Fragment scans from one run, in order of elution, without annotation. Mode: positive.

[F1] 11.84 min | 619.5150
<mass_to_charge>125.1292 167.9918 194.1179 242.2764 267.9348 326.0868 353.9537 420.1736 424.3032 457.9734 477.9791 573.3744 575.5040 589.9282 591.2856 612.6566 617.4164 619.5173</mass_to_charge>
<relInt>52 52 47 58 44 44 43 43 53 42 43 47 55 49 48 46 43 1000</relInt>

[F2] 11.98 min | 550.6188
<mass_to_charge>95.0972 121.0996 124.0708 151.1484 153.0557 167.0706 192.1840 197.0368 204.1227 207.1242 272.9789 298.3465 447.3033 547.3295 547.4051 548.2984 548.3310 550.6147</mass_to_charge>
<relInt>106 99 116 99 84 91 109 96 83 103 84 111 83 94 96 88 94 1000</relInt>

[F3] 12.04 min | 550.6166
<mass_to_charge>109.0657 127.0689 136.1183 181.0835 187.1060 237.0999 283.1680 296.3290 299.7753 300.0851 369.1850 384.3363 442.9665 456.3452 467.9686 528.9731 548.3414 550.6152</mass_to_charge>
<relInt>96 103 110 88 88 81 111 94 71 69 69 94 92 75 96 89 66 1000</relInt>

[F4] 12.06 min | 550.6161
<mass_to_charge>133.0764 177.1117 215.0777 217.0852 283.2048 284.8966 286.8228 296.3262 298.3393 299.3452 322.1498 414.9660 417.1511 465.2419 485.0822 503.3055 547.3675 550.6165</mass_to_charge>
<relInt>104 78 88 72 72 65 67 69 81 123 83 83 84 87 71 69 72 1000</relInt>

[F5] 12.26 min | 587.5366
<mass_to_charge>123.0386 125.0955 147.0701 168.0686 191.1790 217.0995 223.1097 227.1963 260.1080 261.2120 280.0419 282.2985 295.1464 390.2387 433.4284 585.3997 585.5155 587.5333</mass_to_charge>
<relInt>63 67 50 49 57 60 64 62 52 50 68 87 50 61 48 47 64 1000</relInt>

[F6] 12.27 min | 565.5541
<mass_to_charge>153.0873 227.1900 271.9282 281.2871 281.7910 282.2710 283.2759 293.1383 299.2978 300.3126 309.3193 310.3045 311.3042 312.3141 327.3352 328.3441 562.3877 563.3611</mass_to_charge>
<relInt>66 71 66 254 65 1000 191 71 204 68 151 458 130 144 196 64 95 114</relInt>

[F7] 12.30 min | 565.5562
<mass_to_charge>164.1490 177.1117 225.1187 227.0585 281.2915 282.2736 283.2732 299.3005 308.9301 309.3530 310.3038 311.3067 312.3072 327.3295 328.3301 547.5254 563.3595 565.5626</mass_to_charge>
<relInt>107 111 123 89 254 616 121 300 110 108 1000 167 85 202 118 87 128 169</relInt>

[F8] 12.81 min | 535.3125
<mass_to_charge>204.9630 216.0953 221.1181 228.0410 233.1908 265.1131 268.1059 269.2721 278.9609 282.2307 291.1599 292.1614 309.0859 343.1074 354.0634 365.0972 369.4123 535.3079</mass_to_charge>
<relInt>111 118 111 98 103 74 111 78 98 78 91 111 89 74 118 88 101 1000</relInt>

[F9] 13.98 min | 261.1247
<mass_to_charge>107.0832 112.9584 119.0469 131.0448 133.0619 147.0735 148.1829 162.1018 164.1016 167.0875 168.0679 178.1439 206.1098 228.8896 245.1471 259.1044 259.1396 261.1251</mass_to_charge>
<relInt>65 65 65 64 63 66 68 65 100 65 118 63 88 64 88 66 76 1000</relInt>

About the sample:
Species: Homo sapiens
Acquired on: maXis
This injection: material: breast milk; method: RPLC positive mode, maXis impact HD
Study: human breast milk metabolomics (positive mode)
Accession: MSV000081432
